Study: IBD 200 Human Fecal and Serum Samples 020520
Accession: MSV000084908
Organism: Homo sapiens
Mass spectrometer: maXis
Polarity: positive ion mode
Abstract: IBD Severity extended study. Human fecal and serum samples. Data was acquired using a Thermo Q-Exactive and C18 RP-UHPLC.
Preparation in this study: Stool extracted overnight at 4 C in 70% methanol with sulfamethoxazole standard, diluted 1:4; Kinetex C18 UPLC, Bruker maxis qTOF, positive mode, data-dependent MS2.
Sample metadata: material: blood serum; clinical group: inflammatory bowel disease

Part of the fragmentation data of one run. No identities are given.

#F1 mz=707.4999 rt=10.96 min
ProductMz,Relative
184.0706,57
295.1462,35
449.2430,33
639.4954,1000
640.5012,399
641.4995,124
642.5035,43
704.5787,33

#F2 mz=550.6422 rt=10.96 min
ProductMz,Relative
123.0413,544
179.0668,676
191.0677,1000
209.0799,570
233.1215,684
235.0945,728
319.1514,579
453.2270,526

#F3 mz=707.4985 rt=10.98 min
ProductMz,Relative
90.9746,53
123.0404,33
137.0578,45
251.1279,43
267.1194,30
323.1496,35
351.1829,42
399.1247,31
451.2947,37
639.4972,1000
640.4984,424
641.4474,32
641.4989,130
642.5078,33
652.4702,34
669.4207,72

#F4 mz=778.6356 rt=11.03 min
ProductMz,Relative
146.9809,58
184.0724,1000
185.0746,33
209.0777,28
236.2393,26
309.1661,29
385.2769,26
392.2915,28
597.4793,59
639.5007,164
640.4949,91
641.4955,34
721.4824,51

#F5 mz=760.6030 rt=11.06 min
ProductMz,Relative
184.0743,1000
209.0787,69
291.1529,58
325.1523,65
455.2015,72
623.5124,154
624.5085,55
639.4910,168
640.5076,59
757.4116,78
760.5961,112

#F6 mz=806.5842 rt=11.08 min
ProductMz,Relative
86.0950,44
146.9817,73
184.0729,1000
185.0786,28
262.2529,46
599.5054,34
600.5092,22
603.5338,27
621.4852,115
622.4876,40
623.4956,21
625.5143,40
626.5222,43
639.4973,37
640.4832,24
745.4755,92
746.4799,41
747.4943,26
749.5103,80
750.5185,65
804.5520,155
804.6287,94

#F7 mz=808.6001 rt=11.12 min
ProductMz,Relative
86.0953,31
104.1039,16
146.9822,114
184.0733,1000
185.0764,49
603.5378,27
621.4869,48
622.4867,50
623.4958,19
625.5187,45
626.5198,40
639.4941,16
745.4703,39
746.4797,47
747.4880,15
749.5131,80
750.5154,27
753.4821,14
804.5497,53
805.5666,53
805.6426,27
806.5578,27

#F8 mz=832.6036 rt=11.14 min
ProductMz,Relative
64.9750,109
86.0976,221
146.9806,763
184.0733,591
293.1252,83
465.2468,114
489.2245,107
626.5219,104
627.5295,167
628.5306,95
647.5072,364
648.5129,171
649.5170,1000
650.5248,323
651.5388,98
771.4930,307
772.5153,110
773.5114,973
774.5081,582
775.5140,152
828.6995,96
830.5657,510

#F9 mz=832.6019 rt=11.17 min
ProductMz,Relative
146.9818,601
184.0720,319
216.9220,69
265.1361,90
268.9521,64
341.2994,81
431.0834,92
627.5383,185
647.4990,210
648.5007,145
649.5149,935
650.5276,216
651.5097,113
766.4709,89
771.4937,312
772.5076,165
773.5151,1000
774.5062,374
775.5266,114
830.5683,423

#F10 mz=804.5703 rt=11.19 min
ProductMz,Relative
71.0726,48
86.0938,76
123.0441,39
146.9805,231
184.0731,1000
209.0785,54
226.9544,37
349.2019,38
465.2442,43
544.3743,37
603.5370,53
621.4846,306
622.4846,120
625.5264,125
627.5126,39
665.5237,70
745.4871,293
746.4761,68
747.4997,41
749.5059,116
765.0222,40

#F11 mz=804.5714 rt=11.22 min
ProductMz,Relative
86.0970,160
146.9811,291
184.0727,1000
369.1604,52
443.3412,73
489.2441,75
599.5030,89
621.4879,401
622.4892,183
623.5087,81
625.5120,88
626.5223,55
639.4875,53
665.5218,71
745.4764,362
746.4924,151
747.4764,75
749.5100,187

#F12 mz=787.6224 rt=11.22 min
ProductMz,Relative
122.0960,88
123.0414,29
124.0866,349
164.0054,31
184.0728,1000
185.0766,106
187.0397,29
551.3268,71
607.3882,107
608.3889,38
623.4957,21
645.4844,74
649.5293,20
663.4536,88
664.4686,42
665.5269,24
731.4920,21
743.4647,34
783.5742,33
784.2022,22
784.3969,21
785.6642,21

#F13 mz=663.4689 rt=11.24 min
ProductMz,Relative
123.0383,43
197.0775,34
439.2012,156
440.2046,108
488.9798,33
495.2660,907
496.2697,234
497.2727,32
551.3260,1000
552.3318,427
553.3317,54
607.3908,525
608.3967,135
609.3982,74
660.4410,40
661.5449,33

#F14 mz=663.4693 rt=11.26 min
ProductMz,Relative
220.1064,25
237.1439,20
383.1428,70
439.2040,282
440.2088,75
495.2668,1000
496.2690,308
497.2698,42
551.3276,793
552.3331,312
553.3380,69
573.3306,17
607.3912,441
608.3928,123
609.4026,32

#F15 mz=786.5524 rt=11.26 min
ProductMz,Relative
122.0960,476
124.0866,905
125.0893,85
184.0734,1000
185.0752,40
186.0784,34
411.2067,23
495.2638,129
551.3278,131
552.3242,69
553.3329,28
607.3904,306
608.3970,76
645.4797,27
646.4834,39
663.4559,245
664.4564,171
665.4564,44
665.5183,29
743.4734,48
782.5662,36
783.5594,47

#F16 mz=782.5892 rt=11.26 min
ProductMz,Relative
116.1077,40
122.0953,312
124.0869,397
124.9995,20
125.0896,74
146.9816,38
184.0728,1000
185.0769,40
495.2661,42
496.2701,16
551.3284,176
552.3429,35
607.3916,219
608.3969,92
609.3829,24
645.4916,42
663.4540,208
664.4551,77
665.5109,16
723.5001,18
743.4725,21
780.5356,25

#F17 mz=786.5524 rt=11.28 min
ProductMz,Relative
122.0951,217
124.0864,743
124.9987,19
125.0892,78
184.0727,1000
185.0759,110
186.0829,20
495.2647,70
496.2679,38
551.3251,147
552.3433,36
553.3262,23
607.3942,185
608.3962,100
609.4067,17
623.5102,23
645.4742,26
663.4540,159
664.4526,69
743.4592,33
782.5630,55
783.5822,30

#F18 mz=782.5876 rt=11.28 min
ProductMz,Relative
122.0961,152
123.0972,18
124.0869,327
125.0903,16
146.9790,18
184.0726,1000
185.0782,64
495.2647,22
496.2573,22
551.3259,61
552.3250,39
597.4803,25
599.4929,25
607.3905,115
608.4097,34
645.4806,21
663.4550,113
664.4529,24
722.5009,16
743.4630,35
779.4991,16
780.5574,17

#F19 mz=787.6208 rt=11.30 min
ProductMz,Relative
86.0948,31
122.0947,111
124.0854,153
164.0052,51
184.0730,1000
185.0764,78
187.0325,29
193.0842,47
211.0923,26
216.9199,27
495.2662,84
545.9210,27
552.3339,41
607.3876,106
608.3879,46
645.4921,70
663.4567,164
664.4492,43
665.5189,32
731.4912,29
743.4468,39
785.4465,26

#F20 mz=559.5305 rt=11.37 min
ProductMz,Relative
123.0430,482
203.0770,303
323.1376,294
557.5002,1000

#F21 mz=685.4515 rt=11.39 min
ProductMz,Relative
90.9766,82
181.0854,26
184.0748,25
218.1345,18
309.1673,20
353.1566,33
409.1980,19
615.4979,1000
616.4995,494
617.4993,116
683.4370,34

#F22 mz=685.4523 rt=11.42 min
ProductMz,Relative
90.9773,83
199.0938,31
615.4951,1000
616.4971,521
617.5057,109
683.4344,33

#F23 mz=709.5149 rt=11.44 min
ProductMz,Relative
90.9756,53
234.1191,15
251.1271,16
323.1539,18
365.1693,16
407.2408,14
437.2098,19
641.3585,17
641.5108,1000
642.5120,490
643.5135,102
644.5177,16
707.1620,21
709.5248,18

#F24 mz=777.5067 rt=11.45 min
ProductMz,Relative
146.9818,94
184.0726,403
235.1304,43
389.2496,51
600.4936,39
641.5117,1000
642.5128,516
643.5250,129

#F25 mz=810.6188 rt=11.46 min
ProductMz,Relative
86.0970,20
104.1055,16
146.9820,102
184.0186,17
184.0728,1000
185.0769,35
209.0837,16
216.9225,19
457.2260,15
603.5337,17
604.5520,17
623.4942,18
625.5157,78
626.5167,51
641.5161,136
642.5184,64
643.5082,20
747.4854,25
749.5084,70
750.5056,40
808.4810,20
808.5847,155

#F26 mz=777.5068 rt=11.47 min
ProductMz,Relative
156.9867,76
158.9624,63
184.0720,560
185.0748,53
509.2283,53
641.5120,1000
642.5165,370
643.5233,93

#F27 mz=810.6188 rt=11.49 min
ProductMz,Relative
86.0955,50
123.0461,20
146.9819,78
184.0729,1000
185.0775,51
186.0736,24
216.9248,16
334.9201,14
603.5314,35
604.5291,19
615.4701,15
623.5084,14
625.5184,86
626.5121,52
641.5097,90
642.5170,31
749.5118,88
750.5131,59
806.5578,17
807.5544,14
808.4926,25
808.5845,139

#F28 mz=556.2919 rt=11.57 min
ProductMz,Relative
80.0237,442
139.0737,442
177.0913,607
181.0827,663
197.0761,368
226.9504,871
237.1050,534
251.0858,460
253.1402,663
312.0508,368
387.0732,479
553.2941,1000

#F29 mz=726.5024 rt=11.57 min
ProductMz,Relative
184.0710,42
226.9486,38
267.1176,55
381.1861,34
383.1512,35
383.1931,39
641.4995,77
642.5107,59
685.4354,1000
686.4364,398
687.4414,167

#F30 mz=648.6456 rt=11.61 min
ProductMz,Relative
106.9662,58
123.0427,88
135.0025,69
175.0344,73
191.0360,64
195.0981,53
237.1090,51
264.2685,1000
265.2716,178
266.2692,63
281.2759,61
282.2820,103
283.2827,69
323.1409,65
377.1500,65
405.1833,56
497.3001,56
511.2218,55
519.2571,66
630.6143,124
645.5300,55
646.5557,68

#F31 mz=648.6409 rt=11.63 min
ProductMz,Relative
125.0272,42
158.9612,48
237.1099,73
252.2668,182
264.2658,1000
265.2705,227
282.2759,121
439.2271,49
577.4662,58
630.6199,46
645.3761,61
645.6050,80

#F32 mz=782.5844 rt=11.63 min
ProductMz,Relative
122.0965,46
124.9975,46
146.9794,39
184.0725,1000
185.0773,200
195.1000,66
203.0287,38
226.9523,66
271.0049,37
393.2276,38
597.4845,56
599.4976,37
644.6002,84
722.4855,36
723.5018,40
779.5247,38
780.5391,40

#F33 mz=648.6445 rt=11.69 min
ProductMz,Relative
97.1039,39
165.0479,38
179.0691,56
197.0726,40
252.2659,142
258.0230,51
263.1621,38
264.2678,1000
265.2720,237
282.2815,130
463.2635,58
632.6240,46
645.4887,55
645.6031,133
646.6006,44

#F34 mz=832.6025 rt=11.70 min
ProductMz,Relative
86.0974,285
123.0408,158
146.9799,417
184.0733,159
397.1977,96
628.5452,147
647.4960,191
648.5098,217
649.5231,598
650.5171,501
651.5148,99
771.5049,213
772.4991,104
773.5073,1000
774.4075,118
774.5115,329
775.5202,156
830.5615,276

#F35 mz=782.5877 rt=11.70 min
ProductMz,Relative
146.9790,78
184.0736,1000
185.0801,36
235.0954,40
597.4866,44
599.5036,51
644.5909,118
645.5961,92
646.6093,67
721.5073,43
779.5313,46
780.5424,55
780.5989,33

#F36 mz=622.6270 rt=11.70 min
ProductMz,Relative
64.9803,98
90.9770,81
109.0667,71
236.2389,208
250.2583,90
252.2674,77
252.9672,73
264.2688,1000
265.2717,254
282.2758,205
373.9653,106
393.9689,147
413.9767,108
455.9861,95
457.9822,79
475.9860,73
477.9814,181
540.0069,886
541.0021,93
558.0126,203
604.6029,99
605.5994,74

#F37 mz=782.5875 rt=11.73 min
ProductMz,Relative
123.1068,32
146.9817,32
159.0420,35
184.0727,1000
185.0770,63
243.9465,37
381.1931,41
383.2036,36
397.1860,38
467.2522,30
533.2501,31
599.5025,48
644.5931,140
645.5889,64
780.5457,61

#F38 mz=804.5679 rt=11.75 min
ProductMz,Relative
146.9801,268
184.0727,1000
264.2440,108
599.5136,162
603.5308,115
621.4885,610
622.4937,305
623.4999,105
625.5178,260
626.5251,179
670.6134,139
671.6132,99
672.6356,192
673.6115,141
742.6391,103
745.4810,388
746.4816,355
747.4905,127
749.5218,322

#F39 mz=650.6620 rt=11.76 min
ProductMz,Relative
90.9761,59
123.0408,139
192.0353,64
252.2598,64
262.2533,93
263.2543,78
264.2688,1000
265.2761,188
277.1336,60
280.2618,53
282.2791,171
295.1483,61
495.2579,62
633.6364,52
647.4395,156
648.4306,84

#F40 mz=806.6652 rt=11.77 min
ProductMz,Relative
104.1150,33
146.9809,83
184.0725,1000
185.0789,41
264.2678,40
441.2171,33
524.3562,41
599.5106,58
621.4864,124
622.4818,67
625.5136,98
626.5165,51
627.5276,36
670.6121,87
672.6215,92
673.6479,37
745.4763,82
746.4666,42
747.4841,33
749.5100,163
750.5283,62
804.5532,110

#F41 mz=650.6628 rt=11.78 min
ProductMz,Relative
251.1316,37
252.2755,65
253.1111,48
262.2502,181
264.2681,1000
265.2726,161
281.2570,40
282.2823,140
283.2815,40
295.1507,55
311.1481,57
325.1256,42
351.1753,53
381.1858,54
385.9740,39
427.2200,40
565.0143,44
630.6141,41
632.6310,90
633.6210,40
647.4187,42

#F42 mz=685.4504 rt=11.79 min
ProductMz,Relative
80.9483,226
123.0377,145
158.9590,118
161.0283,153
184.0732,174
209.0892,147
226.9514,270
317.2064,1000
355.1872,143
683.5356,176
683.6326,147

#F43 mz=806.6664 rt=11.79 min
ProductMz,Relative
86.0976,63
146.9813,134
181.0829,29
184.0724,1000
191.0317,28
264.2658,29
465.2441,22
603.5328,24
604.5342,30
621.4824,128
625.5209,62
626.5229,52
670.6113,54
671.6297,28
672.6298,80
673.6255,42
745.4741,136
746.4995,22
749.5093,156
750.4947,44
804.5546,137

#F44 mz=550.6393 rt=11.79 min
ProductMz,Relative
83.0852,306
90.9765,183
123.0403,216
153.0538,270
193.0814,171
197.0789,177
209.0758,288
237.1113,207
237.1441,189
247.0555,219
247.1613,180
263.1200,207
266.2822,1000
267.2878,207
284.2928,781
299.3619,195
307.1500,186
316.9688,180
323.1546,210
533.5405,207

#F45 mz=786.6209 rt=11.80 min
ProductMz,Relative
122.0958,31
184.0726,1000
185.0758,146
211.1353,34
226.9541,67
264.2696,96
296.1611,30
325.1323,29
425.2029,37
587.5990,32
604.6028,39
724.5013,44
766.6649,43
767.6603,37
782.5621,102
783.5508,32
783.5933,31
783.6946,45
784.6620,37

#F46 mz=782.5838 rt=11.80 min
ProductMz,Relative
123.0448,40
124.9996,35
184.0723,1000
185.0744,67
226.9487,38
237.1173,33
264.2679,141
291.1118,28
377.1537,29
425.2146,37
443.0541,32
597.4807,41
604.5928,30
644.5942,39
645.4886,48
721.4759,44
767.6641,32
780.5552,30
782.5750,168

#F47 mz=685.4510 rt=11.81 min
ProductMz,Relative
90.9748,142
158.9639,130
163.0762,123
251.1231,111
317.2068,1000
318.2094,88
319.2119,88
325.1635,121
327.1412,131
344.2267,109
369.3566,93
683.5763,150
683.6271,200

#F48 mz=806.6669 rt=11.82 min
ProductMz,Relative
86.0954,121
146.9809,157
184.0729,1000
185.0712,40
469.2165,27
603.5394,47
621.4937,133
622.4928,104
623.4877,31
625.5153,81
626.5124,32
670.6266,55
671.6072,26
672.6227,90
673.6302,39
745.4800,120
747.4752,25
749.5039,113
804.5539,98

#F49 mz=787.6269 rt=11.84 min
ProductMz,Relative
124.0862,93
184.0730,1000
185.0770,76
226.9488,53
237.1118,61
264.2668,147
352.1958,36
670.5997,51
784.6908,58

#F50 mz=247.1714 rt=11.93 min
ProductMz,Relative
66.0331,42
83.0597,179
107.0599,81
124.0857,1000
148.0862,245
165.1095,33

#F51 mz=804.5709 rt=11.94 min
ProductMz,Relative
86.0963,105
90.9759,25
146.9809,280
184.0728,1000
185.0745,52
216.9240,32
226.9513,81
599.5045,39
600.5116,36
603.5303,41
621.4830,265
622.4868,112
623.5004,45
625.5146,171
626.5199,46
670.6105,42
671.6098,30
672.6302,36
745.4788,138
746.4796,50
749.5084,104
750.5079,48

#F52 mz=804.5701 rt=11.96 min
ProductMz,Relative
86.0965,118
146.9821,300
181.0923,39
184.0734,1000
185.0765,53
226.9474,53
425.2565,36
599.4987,78
603.5314,69
621.4804,351
622.4839,129
623.5029,76
624.5001,36
625.5163,140
626.5225,96
670.6163,49
745.4729,233
746.4781,122
747.4853,39
749.5051,192
750.5338,44
801.6472,45

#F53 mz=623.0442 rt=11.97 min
ProductMz,Relative
181.0831,109
216.9184,79
223.0891,96
232.9200,84
245.9336,69
251.1232,91
271.0983,90
272.9702,72
287.9523,95
337.1307,72
349.9686,80
372.9537,81
393.9648,179
415.9666,102
475.9969,232
477.9887,346
496.0042,74
540.0078,1000
541.0000,113
555.2709,104
558.0164,271
620.3603,81

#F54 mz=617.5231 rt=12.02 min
ProductMz,Relative
197.0832,198
221.1220,207
245.0707,181
253.1069,207
287.2091,170
327.1407,181
347.1859,190
395.9601,184
414.0019,167
475.9854,290
477.9907,503
540.0016,785
558.0150,227
615.2408,256
615.3211,193
615.5818,1000

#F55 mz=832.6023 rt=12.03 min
ProductMz,Relative
86.0959,89
130.9711,36
146.9821,510
184.0732,130
443.2586,41
506.3627,36
617.5008,42
627.5374,161
628.5508,99
647.5031,168
648.5016,88
649.5161,1000
650.5209,458
651.5226,89
652.5261,43
771.4879,175
772.5030,60
773.5086,962
774.5110,451
775.5201,108
776.5740,56
830.5631,221

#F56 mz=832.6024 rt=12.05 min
ProductMz,Relative
86.0961,143
146.9807,399
184.0724,242
226.9552,28
341.3067,43
548.3190,23
625.5200,36
627.5363,99
628.5450,99
647.5030,100
648.5104,51
649.5161,1000
650.5219,457
651.5309,97
652.5924,26
771.4971,98
772.4962,69
773.5093,805
774.5113,440
775.5175,160
776.5877,46
830.5677,228

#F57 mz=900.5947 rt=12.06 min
ProductMz,Relative
146.9797,47
218.9208,38
360.8349,35
618.5143,33
643.5216,41
649.5153,88
650.5207,100
766.4645,39
771.4986,67
773.5178,186
774.5123,112
775.5150,44
829.5671,36
830.5604,78
831.5770,120
832.5817,1000
833.5820,479
834.5815,152
835.5858,33
842.5930,36
900.5865,70

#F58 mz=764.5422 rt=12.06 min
ProductMz,Relative
83.0868,47
164.0051,47
181.0864,40
184.0714,1000
185.0761,117
223.0975,37
313.2666,37
386.2752,37
561.5236,45
617.5118,49
618.5089,48
623.5009,850
624.5079,600
625.5059,144
626.5172,53
643.5247,56
644.5377,38
761.5883,87
762.5776,56

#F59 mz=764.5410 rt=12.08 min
ProductMz,Relative
95.0845,40
99.1164,27
109.1007,30
119.0843,34
120.9670,28
164.0071,42
184.0727,939
185.0768,34
239.2382,37
341.3142,28
354.2849,55
385.2697,65
617.5070,38
623.5004,1000
624.5068,455
625.5107,136
627.5353,64
628.5451,38
643.5372,35
705.4949,27
762.5089,36
762.5938,31

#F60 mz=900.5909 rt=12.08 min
ProductMz,Relative
90.9745,30
146.9795,29
184.0751,31
649.5131,131
650.5253,43
711.5476,44
771.4938,55
773.5123,317
774.5165,164
776.5287,31
782.5737,37
830.5673,143
831.5751,123
832.5818,1000
833.5807,461
834.4928,31
834.5948,124
835.5829,35
835.6804,43
836.6727,40
